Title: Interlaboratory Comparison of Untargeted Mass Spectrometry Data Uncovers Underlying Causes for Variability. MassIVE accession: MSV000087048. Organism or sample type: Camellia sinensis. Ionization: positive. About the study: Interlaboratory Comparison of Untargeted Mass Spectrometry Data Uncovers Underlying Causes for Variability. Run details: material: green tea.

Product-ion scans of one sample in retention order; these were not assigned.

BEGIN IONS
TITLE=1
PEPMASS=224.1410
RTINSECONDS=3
165.0558 100
121.0644 35
93.0702 29
97.9696 13
166.0567 13
101.9511 10
79.0549 10
119.0513 7
182.9622 5
141.9561 5
58.0661 5
94.0727 5
141.9376 4
167.9130 4
END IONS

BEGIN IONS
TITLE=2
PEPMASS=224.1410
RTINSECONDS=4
165.0557 100
93.0702 28
121.0648 24
166.0599 13
97.9699 11
79.0549 9
101.9496 8
167.9123 7
141.9583 6
119.0512 4
137.9613 4
122.0676 4
60.0801 3
182.9594 2
END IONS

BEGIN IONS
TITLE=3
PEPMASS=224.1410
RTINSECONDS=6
165.0553 100
121.0651 33
93.0701 31
166.0589 10
101.9500 10
79.0542 9
97.9688 7
141.9596 6
94.0735 5
167.9151 5
119.0460 5
182.9619 5
137.9680 3
138.9664 3
END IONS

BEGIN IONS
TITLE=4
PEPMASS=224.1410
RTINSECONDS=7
165.0560 100
93.0700 27
121.0656 20
166.0584 11
101.9511 9
167.9140 9
97.9697 7
141.9572 5
165.9146 5
79.0543 4
190.9331 3
122.0653 3
119.0527 3
58.0642 2
END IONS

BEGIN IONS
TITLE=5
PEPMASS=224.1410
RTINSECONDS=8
165.0561 100
93.0702 28
121.0647 22
101.9496 10
141.9596 9
97.9695 8
166.0617 6
119.0491 4
190.9349 4
167.9198 4
91.0570 3
137.9660 3
182.9604 3
122.0639 3
END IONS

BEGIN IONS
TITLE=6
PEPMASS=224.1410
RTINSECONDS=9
165.0546 100
121.0667 25
93.0701 23
101.9512 9
97.9692 8
79.0537 8
166.0580 7
141.9583 5
167.9134 5
119.0512 4
58.0653 3
190.9365 3
91.0569 3
137.9640 2
END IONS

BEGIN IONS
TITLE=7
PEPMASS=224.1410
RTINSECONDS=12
165.0556 100
93.0710 30
121.0652 29
166.0592 8
101.9498 6
79.0548 5
167.9162 5
91.0536 5
58.0653 4
119.0477 4
97.9695 3
141.9569 3
138.9689 3
136.9259 3
END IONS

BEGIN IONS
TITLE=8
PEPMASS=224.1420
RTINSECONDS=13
165.0554 100
121.0653 36
93.0707 34
166.0618 10
97.9696 10
79.0541 9
101.9523 9
141.9598 4
165.9146 4
122.0671 3
58.0660 3
91.0568 3
94.0748 3
190.9306 3
END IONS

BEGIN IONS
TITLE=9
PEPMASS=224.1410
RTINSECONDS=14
165.0550 100
93.0709 31
121.0653 27
166.0609 7
101.9527 6
97.9696 6
79.0556 5
141.9556 5
58.0655 5
119.0497 5
91.0546 5
165.9118 4
94.0743 4
167.9135 3
END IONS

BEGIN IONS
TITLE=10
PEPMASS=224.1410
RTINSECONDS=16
165.0552 100
93.0699 32
121.0657 31
167.9135 8
97.9683 8
101.9512 7
79.0539 6
166.0564 5
58.0646 5
119.0479 4
60.0801 4
182.9641 3
137.9639 3
141.9593 3
END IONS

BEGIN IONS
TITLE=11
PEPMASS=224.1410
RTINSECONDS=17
165.0547 100
93.0699 35
121.0652 32
101.9518 11
166.0585 9
79.0560 8
119.0497 8
97.9694 7
141.9592 5
138.9706 5
137.9623 4
122.0670 4
91.0574 4
190.9160 4
END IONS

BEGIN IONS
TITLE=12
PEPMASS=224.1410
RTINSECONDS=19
165.0554 100
121.0670 29
93.0703 26
97.9691 16
101.9511 11
166.0571 8
138.9751 6
141.9601 6
79.0555 4
60.0811 4
142.9755 3
58.0649 3
182.9616 3
167.0597 3
END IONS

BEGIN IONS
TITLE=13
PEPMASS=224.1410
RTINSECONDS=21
165.0551 100
93.0707 39
121.0659 21
166.0581 12
101.9506 10
79.0554 8
97.9699 7
167.9147 6
141.9592 5
122.0711 4
94.0728 3
91.0568 3
190.9344 3
58.0654 3
END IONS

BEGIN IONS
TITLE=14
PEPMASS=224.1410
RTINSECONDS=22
165.0562 100
146.9959 37
93.0704 34
121.0665 20
163.9859 10
166.0611 8
148.0002 7
148.9946 7
79.0539 6
101.9521 6
166.9554 5
182.9035 5
138.9635 5
166.9649 5
END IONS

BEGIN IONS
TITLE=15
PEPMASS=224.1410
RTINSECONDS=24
165.0550 100
93.0697 34
121.0659 28
79.0538 9
166.0587 8
182.9023 7
97.9679 7
58.0646 6
119.0508 4
122.0694 3
141.9527 3
182.9615 3
94.0713 3
165.9128 2
END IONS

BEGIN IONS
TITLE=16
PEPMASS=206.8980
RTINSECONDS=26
190.1080 100
122.9256 41
172.0958 15
191.1066 10
124.9234 8
58.0663 5
191.1163 4
88.0762 4
100.0763 4
128.0782 3
127.0412 3
126.0960 3
173.1000 2
124.0789 2
END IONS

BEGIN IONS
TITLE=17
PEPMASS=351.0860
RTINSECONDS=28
317.1354 100
269.1136 90
174.0775 66
208.0588 40
256.0793 32
335.1443 29
183.0436 28
270.1178 18
299.1199 17
318.1325 15
190.1090 13
191.1043 13
127.0369 13
336.1368 12
END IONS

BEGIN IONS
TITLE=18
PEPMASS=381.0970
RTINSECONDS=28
219.0273 100
201.0166 79
321.9983 19
END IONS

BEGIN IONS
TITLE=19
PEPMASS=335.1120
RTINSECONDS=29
253.1204 100
175.1133 58
112.0737 50
98.9836 45
199.9775 45
145.0626 41
209.0617 38
251.1055 35
150.0972 35
127.0371 32
217.9951 32
200.9837 31
85.0261 27
269.1168 26
END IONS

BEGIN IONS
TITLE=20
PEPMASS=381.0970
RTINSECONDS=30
219.0265 100
201.0165 85
321.9970 23
197.0417 20
191.0407 16
188.0339 15
287.0656 13
END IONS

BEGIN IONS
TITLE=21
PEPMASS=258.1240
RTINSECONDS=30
104.1076 100
213.1233 90
84.0812 40
244.1210 25
216.1243 18
184.0713 15
195.1147 15
124.9995 12
178.9465 12
214.1256 12
86.0966 10
198.1122 8
158.0824 7
114.0910 7
END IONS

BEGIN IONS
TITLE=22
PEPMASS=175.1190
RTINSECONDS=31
158.0820 100
84.0448 34
129.1033 23
130.0504 17
159.0850 9
130.0867 4
158.1176 2
107.0015 2
85.0481 2
112.0764 2
130.1066 2
102.0552 2
116.0050 1
131.0533 1
END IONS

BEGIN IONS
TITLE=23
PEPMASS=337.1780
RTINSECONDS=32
301.1403 100
253.1183 94
158.0817 76
208.0610 53
256.0827 27
238.0707 25
319.1498 23
302.1419 17
283.1284 17
187.1087 14
254.1224 14
175.1084 14
114.0921 12
194.0822 9
END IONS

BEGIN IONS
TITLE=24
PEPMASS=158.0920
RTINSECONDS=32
111.0923 100
130.0868 71
107.0007 60
85.0287 53
116.0064 40
97.9948 28
72.0446 16
112.0769 15
130.0496 14
84.0454 14
112.0963 10
76.9991 10
86.0044 10
107.9972 8
END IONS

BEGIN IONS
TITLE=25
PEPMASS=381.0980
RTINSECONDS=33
201.0181 100
219.0255 61
270.9707 27
206.0392 22
288.0488 22
153.0178 21
206.0530 18
197.0365 17
302.9765 16
288.9877 16
309.0323 16
261.9863 15
263.9854 15
152.0270 14
END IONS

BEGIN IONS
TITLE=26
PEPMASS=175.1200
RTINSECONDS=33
158.0821 100
84.0450 36
129.1030 27
130.0508 17
159.0849 9
107.0010 8
116.0062 7
97.9943 5
130.0869 4
112.0761 3
130.1064 2
137.0031 2
85.0479 2
102.0548 2
END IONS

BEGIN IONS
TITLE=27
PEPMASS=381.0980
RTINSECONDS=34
219.0249 100
306.9985 84
201.0154 77
270.9706 76
197.0454 54
288.9881 54
260.9813 43
246.9821 40
226.9847 35
245.0350 33
218.9631 31
206.0390 30
224.0219 29
262.0259 27
END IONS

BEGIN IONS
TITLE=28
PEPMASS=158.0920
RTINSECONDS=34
107.0010 100
116.0064 70
111.0926 58
97.9950 54
130.0869 44
85.0290 30
76.9984 22
86.0036 15
107.9981 12
117.0048 11
112.0774 10
72.0453 10
98.9900 10
79.0214 9
END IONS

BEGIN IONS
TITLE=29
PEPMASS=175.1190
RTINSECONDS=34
158.0824 100
84.0448 34
107.0012 26
129.1032 26
116.0068 17
130.0509 14
97.9953 11
159.0857 11
137.0028 6
112.0775 4
130.0872 4
107.9991 3
130.1068 3
85.0490 2
END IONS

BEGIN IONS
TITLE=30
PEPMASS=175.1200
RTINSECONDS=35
158.0822 100
84.0448 32
107.0011 26
129.1026 23
116.0059 20
97.9948 17
130.0508 15
159.0850 11
137.0031 7
112.0763 5
130.0879 5
86.0042 4
76.9984 4
117.0036 4
END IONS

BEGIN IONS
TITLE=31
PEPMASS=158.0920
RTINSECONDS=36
107.0008 100
116.0062 60
97.9947 51
111.0931 24
130.0878 18
76.9982 15
79.0218 12
107.9964 11
86.0039 10
85.0285 10
117.0040 9
144.9882 9
67.9933 9
98.9932 9
END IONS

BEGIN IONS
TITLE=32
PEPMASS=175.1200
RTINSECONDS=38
158.0819 100
107.0005 89
116.0058 59
97.9952 36
84.0452 29
129.1024 22
130.0501 17
137.0035 16
86.0049 14
107.9993 13
159.0843 11
76.9969 9
134.9568 9
112.0772 6
END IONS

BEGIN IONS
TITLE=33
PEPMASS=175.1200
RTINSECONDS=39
107.0009 100
158.0822 88
116.0057 75
97.9952 50
129.1025 25
84.0443 21
137.0029 18
130.0531 12
134.9566 11
86.0043 11
107.9988 9
159.0817 9
76.9977 8
98.9912 6
END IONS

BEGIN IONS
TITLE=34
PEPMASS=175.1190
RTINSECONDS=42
107.0007 100
116.0063 73
158.0823 65
97.9949 57
137.0027 30
84.0443 27
130.0500 19
86.0036 16
76.9975 16
129.1018 13
134.9570 11
108.0001 11
117.0046 10
108.9969 7
END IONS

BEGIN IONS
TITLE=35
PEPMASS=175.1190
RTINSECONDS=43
158.0822 100
84.0450 32
129.1031 24
130.0505 16
159.0849 9
158.1187 5
130.0871 4
130.1059 2
85.0479 2
102.0549 2
85.0287 2
111.0920 1
131.0533 1
112.0757 1
END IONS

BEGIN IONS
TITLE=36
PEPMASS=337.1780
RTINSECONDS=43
301.1395 100
253.1184 99
158.0820 71
208.0607 59
238.0715 28
256.0816 26
319.1500 21
283.1288 18
302.1417 15
254.1216 14
187.1079 13
114.0915 13
175.1084 11
261.9829 11
END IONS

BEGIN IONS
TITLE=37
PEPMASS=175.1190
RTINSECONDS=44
158.0818 100
84.0447 34
129.1025 25
130.0507 16
159.0849 11
107.0005 7
116.0060 7
130.0862 4
97.9945 3
130.1061 2
137.0022 2
85.0471 2
102.0553 2
111.0926 2
END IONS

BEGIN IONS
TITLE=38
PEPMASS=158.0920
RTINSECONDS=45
107.0011 100
116.0060 73
130.0866 58
97.9949 56
111.0923 45
85.0289 40
86.0040 15
76.9983 13
112.0764 13
130.0504 12
107.9964 12
84.0444 11
72.0450 11
126.0675 10
END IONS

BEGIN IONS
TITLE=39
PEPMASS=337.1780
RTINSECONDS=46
301.1395 100
253.1192 82
158.0818 70
208.0592 53
179.9641 37
256.0817 30
175.1085 25
283.1306 21
238.0712 20
319.1503 19
261.9821 18
265.1173 13
187.1092 12
114.0927 12
END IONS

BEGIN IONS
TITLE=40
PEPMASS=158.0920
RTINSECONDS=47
107.0002 100
116.0064 76
97.9949 58
76.9983 23
111.0915 17
86.0038 14
130.0867 14
107.9995 12
85.0286 11
114.0542 10
117.0048 10
79.0218 9
98.9917 9
97.9690 9
END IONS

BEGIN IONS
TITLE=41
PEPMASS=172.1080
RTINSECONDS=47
158.0822 100
84.0453 31
129.1030 25
107.0009 18
130.0524 16
116.0064 15
130.9672 12
89.9394 11
112.9557 8
97.9945 8
112.0752 8
137.0020 4
114.0938 3
159.0870 3
END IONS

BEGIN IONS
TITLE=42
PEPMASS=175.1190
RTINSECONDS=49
107.0007 100
158.0820 91
116.0060 67
97.9941 39
84.0450 33
137.0030 23
129.1016 21
134.9559 15
86.0040 10
159.0844 10
76.9968 9
130.0512 8
108.0004 8
79.0206 6
END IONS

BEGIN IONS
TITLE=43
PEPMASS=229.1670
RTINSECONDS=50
150.9519 100
142.0871 59
180.9436 13
170.0801 11
158.0816 10
210.9547 10
132.9412 9
152.9482 8
70.0652 7
124.0750 6
151.9538 5
143.0899 5
134.9552 4
60.0820 4
END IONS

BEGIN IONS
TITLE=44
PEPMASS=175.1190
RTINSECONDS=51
107.0006 100
158.0815 82
116.0053 81
97.9948 47
137.0026 38
84.0443 29
134.9575 18
129.1026 17
86.0033 15
130.0502 13
108.9957 10
117.0059 10
116.0714 10
159.0853 10
END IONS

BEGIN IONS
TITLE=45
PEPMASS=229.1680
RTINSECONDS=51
150.9517 100
142.0867 26
152.9513 15
180.9447 10
132.9407 10
210.9538 9
61.0107 6
158.0803 6
134.9572 6
151.9564 5
143.0896 4
70.0648 4
140.0699 4
170.0827 3
END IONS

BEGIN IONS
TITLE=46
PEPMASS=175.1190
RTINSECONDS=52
158.0820 100
116.0062 95
107.0012 95
97.9951 57
84.0448 25
137.0026 21
129.1033 20
117.0062 18
134.9548 15
130.0506 15
76.9980 12
86.0067 11
98.9931 10
79.0208 7
END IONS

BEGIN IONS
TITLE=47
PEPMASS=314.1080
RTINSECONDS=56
136.0625 100
97.0291 37
137.0642 9
296.0820 9
164.0582 4
143.0163 4
179.0385 4
178.0726 3
161.0280 3
248.0786 3
98.0318 3
278.0687 2
250.0936 2
297.0816 1
END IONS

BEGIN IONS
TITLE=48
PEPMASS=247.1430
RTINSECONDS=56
158.0820 100
156.0662 50
142.0510 34
159.0850 10
170.0461 10
167.9543 9
201.1232 9
168.9163 7
202.0712 7
114.0566 5
128.0706 5
157.0693 4
149.9429 3
170.9161 3
END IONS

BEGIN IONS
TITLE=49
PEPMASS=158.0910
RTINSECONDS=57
107.0011 100
101.0604 63
116.0054 62
97.9951 44
86.0048 18
76.9986 14
107.9985 11
67.9933 10
117.0054 9
130.0675 8
98.9916 8
130.0859 8
111.0916 6
79.0223 6
END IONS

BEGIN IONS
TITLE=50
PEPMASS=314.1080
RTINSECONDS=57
136.0626 100
97.0289 35
296.0786 9
137.0642 7
164.0579 5
179.0378 5
178.0724 4
143.0175 3
250.0947 3
248.0804 3
98.0323 2
278.0704 2
161.0280 2
153.0197 1
END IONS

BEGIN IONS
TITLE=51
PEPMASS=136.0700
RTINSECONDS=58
116.0071 100
107.0007 80
98.9611 59
86.0049 38
97.9946 32
79.0207 30
119.0363 28
76.9991 28
80.9441 11
117.0084 11
96.9608 10
67.9930 9
98.9862 9
121.9734 8
END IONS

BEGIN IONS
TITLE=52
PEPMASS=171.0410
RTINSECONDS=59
96.9615 100
130.9671 91
153.0189 79
89.9409 76
112.9570 76
128.9515 51
109.0281 46
127.0396 38
125.0233 34
158.0817 34
107.0140 33
113.9625 14
81.0332 11
130.0493 9
END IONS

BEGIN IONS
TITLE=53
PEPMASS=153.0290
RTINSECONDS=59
113.9644 100
125.0241 40
72.9376 38
79.0182 11
107.0015 9
116.0064 6
111.9719 5
114.9637 4
111.9848 3
126.0241 3
97.9957 3
97.0278 3
70.9590 3
135.0290 3
END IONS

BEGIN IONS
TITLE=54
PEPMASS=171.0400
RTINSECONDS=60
153.0189 100
109.0293 62
127.0391 50
112.9563 47
130.9675 45
96.9608 44
125.0253 36
89.9401 33
107.0131 30
128.9504 20
158.0823 18
81.0338 14
154.0221 13
135.0075 9
END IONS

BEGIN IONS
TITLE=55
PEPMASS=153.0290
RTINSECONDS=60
113.9646 100
125.0240 83
72.9376 44
79.0185 23
107.0134 10
116.0075 9
107.0015 8
135.0298 6
114.9665 4
70.9429 4
97.0289 4
111.9695 4
143.0358 4
97.9951 4
END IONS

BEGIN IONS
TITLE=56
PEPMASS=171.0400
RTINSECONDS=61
153.0189 100
109.0290 64
127.0401 58
125.0243 40
107.0143 33
130.9672 33
96.9617 30
112.9571 26
89.9410 21
128.9519 20
81.0335 13
158.0825 12
135.0083 11
154.0234 7
END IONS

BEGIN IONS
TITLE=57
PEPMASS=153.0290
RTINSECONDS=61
125.0243 100
113.9644 91
72.9375 49
79.0190 31
107.0009 12
107.0153 8
126.0281 8
97.0294 8
116.0063 7
111.0913 5
97.9957 4
143.0341 4
114.9653 4
111.9702 3
END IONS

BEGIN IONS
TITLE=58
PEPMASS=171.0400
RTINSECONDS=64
153.0189 100
130.9671 76
96.9612 65
109.0297 61
112.9568 51
89.9403 50
127.0393 50
128.9508 35
107.0125 32
158.0800 27
125.0234 25
81.0341 16
98.0593 14
154.0229 10
END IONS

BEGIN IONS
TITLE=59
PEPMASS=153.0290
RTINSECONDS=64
113.9643 100
72.9373 54
125.0248 41
107.0018 16
116.0062 9
111.9683 7
136.0130 6
79.0164 6
79.0226 5
107.0149 5
97.0294 5
115.9651 5
71.9532 4
126.0231 3
END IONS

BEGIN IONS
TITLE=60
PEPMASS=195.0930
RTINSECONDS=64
138.0673 100
133.9492 38
118.9244 21
134.9552 19
135.0438 13
113.9650 13
107.0010 7
116.0062 7
151.0873 6
139.0696 5
72.9369 5
97.9949 5
155.9738 4
110.0707 4
END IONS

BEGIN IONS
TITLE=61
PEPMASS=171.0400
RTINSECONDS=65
153.0189 100
96.9612 63
112.9559 63
127.0396 50
130.9671 49
109.0282 48
89.9405 41
128.9519 38
125.0236 36
107.0131 28
158.0827 24
154.0235 10
81.0338 9
129.1029 9
END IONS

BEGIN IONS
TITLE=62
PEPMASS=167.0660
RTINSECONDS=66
96.9617 100
128.9518 91
124.0520 69
153.0187 53
109.0292 31
127.0401 27
125.0242 22
107.0141 14
150.9518 14
81.0328 11
115.9863 11
150.0320 10
84.9611 10
124.9570 9
END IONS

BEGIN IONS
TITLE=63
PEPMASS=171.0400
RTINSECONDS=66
112.9559 100
89.9403 97
130.9678 95
96.9613 90
153.0180 77
128.9510 68
109.0288 38
127.0394 38
158.0806 28
125.0249 22
107.0126 20
113.9617 13
129.1037 10
72.9362 10
END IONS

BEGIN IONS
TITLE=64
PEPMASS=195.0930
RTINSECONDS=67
138.0663 100
133.9490 43
118.9259 27
134.9563 23
113.9646 17
135.0448 15
139.0705 10
115.9380 9
72.9365 8
110.0732 8
155.9744 6
116.0049 6
106.9997 6
151.0867 6
END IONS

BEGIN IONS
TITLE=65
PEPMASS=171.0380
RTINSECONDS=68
89.9405 100
112.9570 97
96.9616 83
130.9670 76
128.9511 71
153.0204 37
158.0825 24
109.0288 16
127.0403 14
125.0219 14
71.9286 12
84.0485 11
111.9857 11
72.9363 10
END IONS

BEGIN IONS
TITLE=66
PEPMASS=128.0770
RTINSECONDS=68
85.0290 100
100.0759 23
100.0401 17
112.0762 17
84.0454 11
86.0312 6
72.0445 6
96.9610 4
113.9653 4
82.0291 2
112.9548 2
84.0820 2
101.0430 2
89.9418 2
END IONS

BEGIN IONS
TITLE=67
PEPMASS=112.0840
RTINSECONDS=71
84.0446 100
84.0818 10
85.0483 3
72.9374 3
56.0495 3
85.0838 3
END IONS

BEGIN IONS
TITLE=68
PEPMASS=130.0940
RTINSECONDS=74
85.0290 100
112.0773 31
84.0447 24
113.9641 17
103.0548 12
86.0334 8
72.9391 7
96.9622 5
86.0949 4
86.0425 3
104.0590 3
113.0767 3
57.0368 3
108.0203 2
END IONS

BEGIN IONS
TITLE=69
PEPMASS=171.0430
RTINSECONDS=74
130.9673 100
112.9562 83
96.9619 79
89.9409 72
158.0822 58
128.9506 48
84.0461 23
129.1024 17
71.9298 14
130.0488 12
72.9376 10
131.9668 8
153.0152 7
113.9631 7
END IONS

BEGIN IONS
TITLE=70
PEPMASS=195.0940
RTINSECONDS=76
138.0670 100
133.9496 39
134.9560 25
118.9253 25
163.0866 19
113.9642 18
135.0445 15
181.0990 11
139.0698 10
110.0727 10
121.0751 6
72.9376 5
115.9395 5
114.9482 4
END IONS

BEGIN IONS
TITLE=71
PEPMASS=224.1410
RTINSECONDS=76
165.0561 100
93.0707 39
121.0647 33
166.0604 15
79.0537 11
97.9694 10
141.9576 9
101.9501 8
119.0492 6
148.9542 5
62.0202 5
146.9954 5
142.9554 4
58.0663 4
END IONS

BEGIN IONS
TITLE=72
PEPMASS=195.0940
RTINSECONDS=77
138.0673 100
163.0874 91
181.0977 57
121.0768 42
133.9494 38
135.0939 31
118.9256 26
113.9647 21
134.9557 16
133.0769 12
135.0460 12
139.0679 11
136.9324 8
151.0869 7
END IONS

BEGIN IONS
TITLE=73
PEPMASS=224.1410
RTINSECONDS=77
165.0557 100
93.0702 34
121.0662 23
97.9700 11
166.0597 11
101.9511 11
79.0539 9
141.9613 9
122.0701 8
146.9970 6
182.9643 5
148.9562 4
188.0727 4
186.9465 4
END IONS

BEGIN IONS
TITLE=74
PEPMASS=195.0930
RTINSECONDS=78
138.0671 100
163.0877 57
133.9492 37
181.0983 29
121.0769 25
113.9644 23
118.9250 22
134.9567 19
135.0941 18
139.0688 8
110.0721 7
135.0440 6
137.0705 5
72.9375 5
END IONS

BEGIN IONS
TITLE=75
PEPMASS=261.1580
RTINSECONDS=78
158.0816 100
156.0666 48
170.0815 30
215.1403 16
142.0873 15
159.0851 9
216.0884 7
112.0775 5
134.9566 4
201.1214 4
157.0697 4
179.9678 3
184.0608 3
174.9516 3
END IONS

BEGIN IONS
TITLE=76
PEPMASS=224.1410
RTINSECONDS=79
165.0555 100
121.0652 30
93.0699 27
97.9693 15
101.9514 9
166.0615 8
79.0544 7
182.9600 6
148.9562 6
177.0529 6
116.0723 5
128.9844 5
141.9609 5
138.9725 5
END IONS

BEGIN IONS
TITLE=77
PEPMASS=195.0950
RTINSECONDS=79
138.0665 100
133.9491 29
113.9647 22
134.9558 18
118.9251 15
135.0460 13
163.0881 11
72.9364 8
139.0722 7
110.0709 7
115.9395 6
181.0985 6
105.9177 4
121.0772 4
END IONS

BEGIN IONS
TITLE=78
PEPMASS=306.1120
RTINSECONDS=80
139.0399 100
168.0670 73
138.0555 52
230.9152 28
264.1225 10
163.0374 8
140.0418 6
180.0670 6
181.0525 6
292.1193 5
169.0703 5
150.0547 5
168.9187 4
139.0606 4
END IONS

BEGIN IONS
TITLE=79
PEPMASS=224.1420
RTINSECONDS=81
165.0555 100
93.0706 40
121.0648 26
101.9503 19
97.9686 13
166.0571 8
79.0552 7
141.9627 7
116.0716 5
150.9505 5
137.9657 5
182.0176 4
139.9769 3
120.0568 3
END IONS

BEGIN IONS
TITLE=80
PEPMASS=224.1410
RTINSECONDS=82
165.0551 100
121.0657 37
93.0708 29
166.0545 12
79.0548 11
101.9502 8
141.9585 7
97.9683 6
177.0556 5
122.0719 4
150.9497 4
178.0499 4
62.0181 3
112.0783 3
END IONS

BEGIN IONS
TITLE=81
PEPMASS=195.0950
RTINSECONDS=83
138.0667 100
133.9486 42
118.9251 33
113.9646 26
134.9563 20
135.0447 14
72.9370 10
139.0681 9
110.0712 8
115.9391 8
136.9273 5
105.9192 4
113.9403 4
79.0219 3
END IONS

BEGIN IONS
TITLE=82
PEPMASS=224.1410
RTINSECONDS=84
165.0542 100
93.0698 29
121.0642 28
101.9518 12
166.0619 10
97.9684 9
79.0546 8
91.0527 8
177.0562 7
178.0573 6
141.9611 6
150.9509 4
122.0670 4
150.0568 4
END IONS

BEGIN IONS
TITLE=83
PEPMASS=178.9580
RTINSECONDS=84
97.9693 100
139.0015 56
106.9998 33
134.9551 32
141.9580 24
116.0068 19
98.9604 19
120.9905 11
97.9942 10
84.9591 10
95.9747 10
113.9640 9
137.9648 8
100.9314 8
END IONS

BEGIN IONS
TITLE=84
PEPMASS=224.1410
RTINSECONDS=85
165.0556 100
121.0658 33
93.0699 26
166.0594 9
97.9696 7
119.0490 7
101.9487 5
137.9668 5
145.9250 4
136.9380 4
58.0660 4
141.9374 3
150.0912 3
148.9556 3
END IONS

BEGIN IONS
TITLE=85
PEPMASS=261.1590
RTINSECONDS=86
158.0818 100
170.0816 37
156.0666 30
215.1395 19
142.0865 15
112.0765 9
159.0849 7
184.0608 7
201.1232 7
216.0887 3
157.0705 3
216.1421 3
171.0843 3
84.0446 2
END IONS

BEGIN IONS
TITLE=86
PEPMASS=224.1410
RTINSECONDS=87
165.0550 100
93.0698 34
121.0655 28
101.9503 9
79.0551 7
146.9967 7
97.9702 6
166.0637 5
166.0544 4
137.9656 4
122.0659 3
119.0491 3
138.9678 3
133.9497 3
END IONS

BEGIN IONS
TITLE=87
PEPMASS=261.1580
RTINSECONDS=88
158.0815 100
170.0819 39
156.0672 27
215.1391 20
142.0863 14
159.0839 10
112.0756 8
201.1216 7
179.9635 6
184.0624 5
84.0446 4
134.9586 3
182.9956 3
171.0839 2
END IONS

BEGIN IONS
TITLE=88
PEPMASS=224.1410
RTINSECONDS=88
165.0550 100
121.0655 31
93.0705 25
166.0583 9
79.0545 7
97.9705 7
141.9580 6
122.0702 5
119.0483 5
178.9484 5
101.9501 4
133.9482 4
148.9576 4
58.0654 4
END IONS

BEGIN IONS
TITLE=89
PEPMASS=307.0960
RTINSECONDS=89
139.0399 100
230.9145 30
163.0403 17
181.0525 12
251.9911 8
184.9125 6
151.0363 5
140.0444 5
232.9100 5
168.9172 5
169.0468 4
200.9070 4
219.0271 4
182.0559 3
END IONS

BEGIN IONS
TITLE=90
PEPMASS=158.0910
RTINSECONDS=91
107.0004 100
116.0060 67
97.9957 35
96.9611 28
86.0039 22
97.9692 17
117.9353 16
130.0862 10
79.0197 10
128.0246 8
98.9933 8
115.9633 7
67.9906 6
76.9999 6
END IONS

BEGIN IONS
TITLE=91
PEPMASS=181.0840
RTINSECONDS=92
163.0620 100
138.0669 65
137.0826 50
97.9694 29
163.0389 21
135.0668 16
110.0715 15
108.0566 15
141.9588 10
164.0656 8
96.0563 8
135.0442 7
122.0573 7
139.0707 7
END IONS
